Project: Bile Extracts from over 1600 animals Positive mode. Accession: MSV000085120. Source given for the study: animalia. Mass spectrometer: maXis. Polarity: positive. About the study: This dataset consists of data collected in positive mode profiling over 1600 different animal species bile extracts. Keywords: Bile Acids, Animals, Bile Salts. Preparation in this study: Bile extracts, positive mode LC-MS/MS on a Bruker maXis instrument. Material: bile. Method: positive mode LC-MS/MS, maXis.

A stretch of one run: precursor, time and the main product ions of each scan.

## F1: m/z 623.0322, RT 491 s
low abundance (≤ 5 %): [123.9998 / 268.9339 / 434.9848 / 457.9558 / 539.8353]
less abundant (5–25 %): [266.9136 / 269.9417 / 270.9882 / 287.9463 / 289.9532 / 291.9393 / 329.9444 / 331.9499 / 333.9449 / 351.9594 / 352.9402 / 373.9493 / 393.9725 / 394.9675 / 395.9611 / 413.9723 / 415.9706 / 416.9592 / 455.9803 / 475.9132 / 478.9892 / 494.0026 / 539.8996 / 540.9991 / 559.0108 / 560.0254]
abundant (> 25 %): [475.9903 / 477.9907 / 540.0067 / 558.0173 / 623.0374]

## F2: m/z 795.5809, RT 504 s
low abundance (≤ 5 %): [164.9936 / 184.0347 / 200.9538 / 362.9246 / 575.5023 / 605.5493 / 613.5340 / 652.5046 / 652.5755 / 722.4576 / 722.5022 / 723.4922 / 736.5546 / 737.5076 / 738.5334 / 750.5798 / 752.5468 / 786.5953]
less abundant (5–25 %): [185.0791 / 186.0823 / 597.4836 / 627.5403 / 721.4730 / 751.5270 / 780.5538 / 781.5366 / 782.5383 / 782.5775 / 788.6157]
abundant (> 25 %): [146.9842 / 184.0743]

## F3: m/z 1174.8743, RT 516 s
less abundant (5–25 %): [146.9909 / 185.0814 / 226.9639 / 566.7477 / 597.4861 / 721.4759 / 722.4919 / 751.5219 / 758.5121 / 758.5726 / 779.4915 / 780.4508 / 782.5806 / 783.5888 / 784.5929 / 788.6256 / 789.5724 / 804.5727 / 806.5614 / 807.5745 / 808.5726 / 809.5668 / 812.6302 / 813.6335 / 835.6625 / 836.6068 / 836.6722 / 837.6487 / 848.5139 / 879.6307 / 904.5793]
abundant (> 25 %): [184.0735 / 780.5494 / 781.5352 / 810.6042 / 811.5811]

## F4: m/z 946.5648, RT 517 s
less abundant (5–25 %): [175.1498 / 200.9444 / 226.9554 / 336.9332 / 404.8973 / 576.5066 / 597.4792 / 605.5330 / 606.5350 / 626.5037 / 628.5397 / 629.5227 / 721.4271 / 721.4752 / 722.4767 / 747.4744 / 749.4974 / 750.5946 / 752.5381 / 753.5122 / 762.5707 / 780.4141 / 780.5566 / 781.5219 / 781.5610 / 807.5229 / 808.5999 / 809.5719 / 810.4031 / 812.5957 / 835.6694]
abundant (> 25 %): [146.9815 / 627.5297 / 751.5394 / 810.5911 / 811.5926]

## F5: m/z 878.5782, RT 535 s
less abundant (5–25 %): [164.9939 / 226.9511 / 268.9407 / 270.9738 / 305.9773 / 336.9235 / 404.9209 / 436.8776 / 506.3591 / 537.2438 / 605.5544 / 606.5520 / 624.4797 / 626.5444 / 629.5558 / 749.5111 / 750.4606 / 750.5540 / 752.5355 / 753.5193 / 754.5250 / 806.5569 / 808.5008 / 808.5663 / 809.5815 / 809.6411 / 810.4680 / 812.6035 / 813.6107]
abundant (> 25 %): [146.9830 / 200.9499 / 627.5325 / 628.5337 / 751.5309 / 810.5935 / 811.5948]

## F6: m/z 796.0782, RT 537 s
low abundance (≤ 5 %): [362.9138 / 422.8802 / 613.5181]
less abundant (5–25 %): [146.9795 / 147.9823 / 158.9627 / 185.0767 / 200.9485 / 216.9293 / 226.9477 / 318.8498 / 336.9423 / 353.8990 / 368.8581 / 437.8932 / 456.8376 / 560.9927 / 597.4740 / 598.5063 / 605.5483 / 627.4890 / 627.5399 / 654.5424 / 721.4786 / 722.4769 / 723.4976 / 725.5140 / 751.5482 / 752.5125 / 780.4889 / 780.5569 / 781.4966 / 781.5595 / 789.6282 / 792.6053]
abundant (> 25 %): [184.0766]

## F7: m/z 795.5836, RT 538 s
low abundance (≤ 5 %): [311.9371 / 320.8600 / 388.8552 / 593.5498 / 606.4897 / 668.4758 / 721.4551 / 752.4578]
less abundant (5–25 %): [158.9657 / 174.9544 / 184.0113 / 184.0424 / 185.0747 / 186.0551 / 186.0859 / 200.9490 / 216.9262 / 226.9576 / 268.9180 / 285.0105 / 294.9533 / 575.5086 / 597.4827 / 598.4492 / 606.5522 / 613.5248 / 627.5156 / 628.5276 / 666.4650 / 722.4938 / 751.5174 / 780.5729 / 781.5701 / 782.5715]
abundant (> 25 %): [146.9855 / 184.0759]

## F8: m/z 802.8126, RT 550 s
low abundance (≤ 5 %): [107.9693 / 185.0750 / 201.9571 / 216.9309 / 218.9269 / 239.2364 / 268.9531 / 342.7722 / 437.1948 / 601.5354 / 619.4324 / 623.4464 / 747.4749 / 747.5189 / 780.5265 / 800.6388]
less abundant (5–25 %): [146.9845 / 200.9521 / 226.9543 / 270.9716 / 336.9376 / 362.9184 / 621.4767 / 623.4999]
abundant (> 25 %): [184.0751]

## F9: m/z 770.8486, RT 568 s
low abundance (≤ 5 %): [174.9483 / 176.0801 / 184.0340 / 190.9262 / 226.8746 / 252.8798 / 295.9458 / 363.8991 / 368.9845 / 430.8994 / 628.5444 / 651.5021]
less abundant (5–25 %): [184.0747 / 200.9535 / 216.9165 / 218.9149 / 227.9434 / 282.3190 / 294.9307 / 294.9491 / 362.9222]
abundant (> 25 %): [158.9641 / 226.9521]

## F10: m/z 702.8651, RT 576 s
low abundance (≤ 5 %): [125.0054 / 200.9150 / 200.9595 / 227.9604 / 228.9591 / 232.9124 / 292.9536 / 303.9768 / 430.8990 / 627.5203 / 646.3856]
less abundant (5–25 %): [135.0058 / 185.0826 / 294.9437 / 362.9178 / 645.3441 / 645.3824]
abundant (> 25 %): [158.9654 / 184.0741 / 226.9529]

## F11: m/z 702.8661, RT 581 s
low abundance (≤ 5 %): [98.9898 / 104.1169 / 135.0000 / 159.9724 / 160.0411 / 160.9411 / 185.0732 / 186.0773 / 200.9460 / 226.8822 / 227.9525 / 228.9572 / 270.9694 / 294.8593 / 294.9401 / 498.9168]
less abundant (5–25 %): [216.9228 / 362.9225 / 430.9158]
abundant (> 25 %): [158.9654 / 184.0745 / 226.9515]

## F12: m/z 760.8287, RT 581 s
low abundance (≤ 5 %): [185.0589 / 185.0758 / 186.0830 / 336.9282 / 352.8517 / 362.9221 / 420.8780 / 623.4957]
less abundant (5–25 %): [158.9642 / 200.9525 / 216.9236 / 218.9207 / 352.8918]
abundant (> 25 %): [184.0746 / 226.9516]

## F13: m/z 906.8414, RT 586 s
low abundance (≤ 5 %): [146.9886 / 216.9154 / 218.9226 / 226.8974 / 243.9214 / 244.9438 / 312.0297 / 326.9015 / 336.9340 / 364.9064 / 368.8928 / 380.2254 / 404.9282 / 421.2125 / 427.7991 / 472.8947 / 566.8546 / 597.4841 / 599.5014 / 634.8801 / 648.7037 / 675.8549 / 745.8184 / 780.5633 / 784.5144]
less abundant (5–25 %): [158.9622 / 200.9502 / 294.9428 / 430.9153 / 498.9067 / 653.6094 / 725.5573]
abundant (> 25 %): [226.9513 / 362.9274]

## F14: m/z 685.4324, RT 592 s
low abundance (≤ 5 %): [216.9212]
abundant (> 25 %): [685.4325]

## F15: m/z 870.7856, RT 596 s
less abundant (5–25 %): [135.0058 / 158.9550 / 158.9720 / 174.9561 / 216.9246 / 226.8891 / 233.1072 / 270.9861 / 294.9374 / 297.9848 / 298.9835 / 324.9021 / 326.8932 / 328.9073 / 336.9319 / 354.8899 / 378.9218 / 392.8890 / 394.8750 / 402.8183 / 404.9090 / 406.9575 / 420.8754 / 430.9145 / 462.8545 / 540.3338 / 629.5380 / 744.7917 / 747.4501 / 780.5519 / 803.4841 / 810.5974]
abundant (> 25 %): [200.9498 / 226.9509 / 362.9231]

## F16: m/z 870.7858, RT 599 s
low abundance (≤ 5 %): [147.9951 / 258.9068 / 268.9599 / 294.9536 / 326.9030 / 328.8935 / 366.8708 / 404.9004 / 530.8389 / 760.8286]
less abundant (5–25 %): [135.0017 / 158.9643 / 200.9558 / 216.9263 / 227.9616 / 256.9708 / 270.9593 / 310.9296 / 336.9312 / 362.9158 / 394.8722 / 430.8992 / 464.8893 / 498.8835 / 498.9147 / 598.8340]
abundant (> 25 %): [226.9540]

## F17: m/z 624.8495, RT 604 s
low abundance (≤ 5 %): [168.0060 / 216.8727 / 230.0390 / 329.9370 / 352.9473 / 421.2437 / 478.9478 / 622.9732 / 623.3458]
less abundant (5–25 %): [135.0087 / 200.9525 / 218.9232 / 226.8923 / 227.9553 / 311.2421 / 311.2959 / 340.3569 / 395.9542 / 413.9862 / 415.9667 / 455.9945 / 457.9711 / 475.9522 / 475.9931 / 477.9854 / 540.0128 / 558.0102 / 621.8380 / 623.0319]
abundant (> 25 %): [158.9655 / 216.9240 / 226.9547 / 622.0298]

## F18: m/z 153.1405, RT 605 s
less abundant (5–25 %): [96.0845 / 98.0808 / 116.0620]
abundant (> 25 %): [153.1402]

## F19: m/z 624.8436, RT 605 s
low abundance (≤ 5 %): [163.0643 / 331.9493 / 394.0023 / 478.9801]
less abundant (5–25 %): [135.0113 / 151.0032 / 200.9531 / 218.9160 / 227.9589 / 234.9015 / 241.0743 / 254.9239 / 286.0395 / 289.9463 / 294.9330 / 311.2553 / 311.2862 / 340.3553 / 352.9143 / 393.9561 / 413.9425 / 455.9905 / 475.9940 / 477.9869 / 557.9915 / 621.8561 / 623.0350]
abundant (> 25 %): [158.9675 / 216.9240 / 226.9541 / 540.0018 / 622.0291]

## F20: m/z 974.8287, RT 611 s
low abundance (≤ 5 %): [218.9266 / 227.9660 / 326.9692 / 364.9321 / 394.8951 / 398.8053 / 420.8809 / 421.8582 / 437.9115 / 445.1599 / 462.8761 / 508.8165 / 530.8344 / 634.8699 / 646.8775 / 652.6130 / 780.5382 / 784.5065 / 836.5861]
less abundant (5–25 %): [158.9660 / 200.9547 / 216.9176 / 226.9006 / 227.9415 / 294.9297 / 336.9304 / 352.8966 / 430.8330 / 431.9112 / 498.9040 / 566.8802 / 702.8290]
abundant (> 25 %): [226.9532 / 362.9254 / 430.9120]

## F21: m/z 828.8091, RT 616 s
low abundance (≤ 5 %): [200.9082 / 252.2752 / 270.9794 / 286.8883 / 406.9485 / 421.2425 / 647.5065]
less abundant (5–25 %): [146.9777 / 158.9708 / 200.9401 / 218.9183 / 284.9148 / 294.9152 / 294.9479 / 336.9219 / 353.9185 / 354.8960 / 362.8570 / 362.9240 / 420.8621 / 420.8927 / 422.8090 / 422.8866 / 430.9166 / 488.8839]
abundant (> 25 %): [216.9200 / 226.9489 / 352.8958]

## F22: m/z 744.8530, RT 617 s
low abundance (≤ 5 %): [405.9845]
less abundant (5–25 %): [134.9979 / 158.9642 / 184.0755 / 202.9935 / 216.9261 / 243.9333 / 269.9952 / 270.9772 / 337.9861 / 404.9180 / 472.9034 / 742.6141]
abundant (> 25 %): [200.9545 / 226.9506 / 336.9310]

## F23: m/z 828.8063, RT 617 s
low abundance (≤ 5 %): [137.1417 / 172.0426 / 216.8880 / 226.8829 / 252.2627 / 267.9796 / 336.9376 / 352.8539 / 354.8382 / 354.8816 / 354.9109 / 404.9147 / 765.5380]
less abundant (5–25 %): [158.9695 / 200.9546 / 218.9172 / 227.9536 / 270.9773 / 284.9128 / 294.9319 / 298.0234 / 328.8835 / 352.9004 / 362.9211 / 420.8832 / 422.8899 / 430.9071 / 488.8617]
abundant (> 25 %): [216.9271 / 226.9514]

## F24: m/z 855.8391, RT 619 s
less abundant (5–25 %): [134.9817 / 135.0075 / 158.9689 / 200.9432 / 216.9210 / 218.9012 / 235.0794 / 243.9406 / 270.9835 / 294.9410 / 310.9344 / 311.9320 / 315.0085 / 320.8655 / 336.9328 / 352.9009 / 362.8902 / 362.9422 / 378.9064 / 379.0059 / 394.8812 / 404.9110 / 430.9010 / 446.8960 / 474.9424 / 480.2385 / 488.8352 / 516.9128 / 784.5096 / 784.6346 / 785.4830]
abundant (> 25 %): [226.9543]

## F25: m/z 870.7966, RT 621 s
low abundance (≤ 5 %): [135.0025 / 146.9831 / 162.0231 / 216.9122 / 256.9566 / 268.9619 / 270.9345 / 274.8799 / 284.9305 / 352.8962 / 354.8940 / 392.8707 / 396.8808 / 437.1907 / 498.9009 / 598.8430 / 806.5308 / 810.6094]
less abundant (5–25 %): [158.9685 / 200.9492 / 270.9700 / 294.9362 / 336.9271 / 362.8632 / 362.8957 / 430.9139 / 472.9000]
abundant (> 25 %): [226.9520]

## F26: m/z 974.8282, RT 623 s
low abundance (≤ 5 %): [200.9385 / 226.8242 / 242.9304 / 300.9946 / 378.9042 / 574.9205 / 666.4899 / 721.4409]
less abundant (5–25 %): [158.9701 / 216.9293 / 226.8519 / 227.9546 / 266.2620 / 298.0309 / 362.8740 / 363.9400 / 431.9088 / 442.9480 / 472.8845 / 488.8392 / 512.9316 / 566.8997 / 598.8332 / 634.8848 / 780.5529 / 784.4963 / 836.6710]
abundant (> 25 %): [226.9503 / 294.9378 / 362.9234 / 430.9153 / 498.9036]

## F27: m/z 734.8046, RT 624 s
low abundance (≤ 5 %): [268.9242 / 462.8639 / 530.8550]
less abundant (5–25 %): [135.0068 / 140.9755 / 184.0779 / 200.9538 / 216.9185 / 226.8961 / 227.9415 / 256.9205 / 257.0219 / 260.9520 / 270.9806 / 271.9201 / 294.9353 / 327.0103 / 362.9322 / 460.8650 / 520.8246]
abundant (> 25 %): [158.9658 / 226.9518]

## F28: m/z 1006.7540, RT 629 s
less abundant (5–25 %): [146.9754 / 158.9624 / 200.9489 / 226.9054 / 228.9607 / 294.9294 / 324.8997 / 336.9186 / 352.9074 / 360.3193 / 392.8884 / 394.8822 / 404.9116 / 420.8829 / 462.8731 / 472.8881 / 498.9030 / 533.8465 / 566.8952 / 608.8486 / 752.9417 / 810.6098 / 836.5945 / 938.5335 / 1005.2327]
abundant (> 25 %): [226.9505 / 362.9326 / 430.9168]

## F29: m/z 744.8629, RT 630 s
low abundance (≤ 5 %): [109.1102 / 216.9171 / 313.2724 / 334.9641 / 336.8708 / 338.9751 / 394.8957 / 430.8966 / 582.8810 / 600.4974]
less abundant (5–25 %): [135.0047 / 158.9593 / 158.9742 / 268.9415 / 336.9262 / 405.9655 / 601.4641]
abundant (> 25 %): [200.9558 / 226.9507 / 270.9760]

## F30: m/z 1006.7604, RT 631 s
low abundance (≤ 5 %): [270.9682 / 353.2674 / 363.9272 / 394.8941 / 600.7774 / 627.5748 / 743.4819 / 810.6154 / 938.5261 / 938.6093]
less abundant (5–25 %): [158.9663 / 200.9570 / 226.9014 / 294.9366 / 326.8945 / 336.9113 / 362.9237 / 388.9474 / 396.8786 / 404.9051 / 420.8862 / 447.8935 / 462.8685 / 472.8675 / 488.8828 / 498.8976 / 533.9105 / 566.8826 / 665.8459 / 690.9395 / 693.8428 / 784.4765 / 811.5671 / 940.6081]
abundant (> 25 %): [226.9482 / 430.9073]

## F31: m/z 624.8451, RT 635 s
low abundance (≤ 5 %): [120.0041 / 176.0665 / 200.9250 / 214.9014 / 243.8532 / 245.9364 / 307.9568 / 413.9705 / 478.9784 / 540.9979 / 557.8937]
less abundant (5–25 %): [135.0038 / 200.9549 / 217.9305 / 218.9120 / 340.3624 / 352.8973 / 393.9881 / 414.9776 / 415.9580 / 455.9930 / 475.9814 / 477.9937 / 540.0149 / 559.0046 / 623.0248]
abundant (> 25 %): [158.9669 / 216.9235 / 226.9525 / 622.0284]

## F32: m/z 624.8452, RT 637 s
low abundance (≤ 5 %): [148.0415 / 228.9175 / 269.9382 / 284.9130 / 286.0254 / 289.9385 / 294.9273 / 311.2968 / 331.9533 / 352.0223 / 354.8847 / 558.0168]
less abundant (5–25 %): [135.0054 / 200.9597 / 216.9273 / 218.9190 / 340.3586 / 539.9971 / 621.8928 / 623.0350]
abundant (> 25 %): [158.9645 / 226.9522 / 622.0316]

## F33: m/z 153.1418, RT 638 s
low abundance (≤ 5 %): [151.1259]
less abundant (5–25 %): [96.0854]
abundant (> 25 %): [153.1404]

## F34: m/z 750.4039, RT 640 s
low abundance (≤ 5 %): [134.9994 / 158.9712 / 200.9469 / 243.9380 / 270.9562 / 342.8752 / 352.9073 / 420.8718 / 693.3564 / 709.1589 / 709.2283 / 710.2164 / 712.2966 / 713.3826]
less abundant (5–25 %): [216.9234 / 226.9548 / 709.2812 / 712.3787]
abundant (> 25 %): [709.3813 / 710.3793 / 711.3793]

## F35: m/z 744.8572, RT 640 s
low abundance (≤ 5 %): [129.9841 / 267.2153 / 321.9665 / 337.9293 / 362.9371 / 405.9590 / 406.9260 / 446.9105 / 472.9029 / 600.5060]
less abundant (5–25 %): [134.9975 / 158.9625 / 184.0660 / 216.9283 / 218.9284 / 270.9781 / 294.9332 / 404.9210 / 709.3755]
abundant (> 25 %): [200.9535 / 226.9509 / 336.9263]

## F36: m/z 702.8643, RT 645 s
low abundance (≤ 5 %): [185.0793 / 227.9546 / 228.9511 / 294.9406]
less abundant (5–25 %): [184.0741 / 362.9225]
abundant (> 25 %): [158.9648 / 226.9512]

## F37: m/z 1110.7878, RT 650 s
low abundance (≤ 5 %): [304.9789 / 312.9336 / 344.8546 / 532.4793 / 692.8383 / 725.5526 / 804.1111 / 939.7707]
less abundant (5–25 %): [158.9589 / 158.9759 / 216.9164 / 244.9765 / 270.9385 / 294.9233 / 294.9471 / 336.9191 / 363.9214 / 420.8831 / 464.8990 / 498.8357 / 499.9017 / 540.9012 / 562.9525 / 567.8890 / 634.8594 / 702.8615 / 770.8386 / 780.5478 / 810.6128 / 838.8446 / 839.8333]
abundant (> 25 %): [226.9509 / 362.9241 / 430.9088 / 498.8974 / 566.8921]

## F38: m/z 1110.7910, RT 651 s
low abundance (≤ 5 %): [572.9282]
less abundant (5–25 %): [135.0073 / 158.9662 / 227.9542 / 250.1758 / 270.9697 / 294.9364 / 315.0044 / 362.8313 / 430.8049 / 430.8477 / 432.8979 / 500.9463 / 540.9056 / 582.8844 / 596.8397 / 633.8488 / 635.8743 / 636.8844 / 638.8448 / 668.9359 / 691.4582 / 702.8698 / 703.9021 / 762.7854 / 770.8361 / 780.5439 / 810.5990 / 838.8410]
abundant (> 25 %): [226.9516 / 362.9254 / 430.9120 / 498.9020 / 566.8889 / 634.8802]

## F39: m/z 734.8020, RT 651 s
low abundance (≤ 5 %): [198.1345 / 218.8842 / 227.9528 / 294.9385 / 326.9479 / 358.9379 / 420.8678 / 533.9111 / 668.5464 / 673.4943]
less abundant (5–25 %): [135.0043 / 184.0750 / 200.9232 / 200.9525 / 243.9268 / 256.9614 / 260.9475 / 270.9817 / 336.9376 / 362.9254 / 430.9177]
abundant (> 25 %): [158.9652 / 226.9516]

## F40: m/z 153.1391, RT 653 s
less abundant (5–25 %): [96.0858 / 99.0835 / 111.0965 / 125.1072 / 151.0836]
abundant (> 25 %): [153.1411]
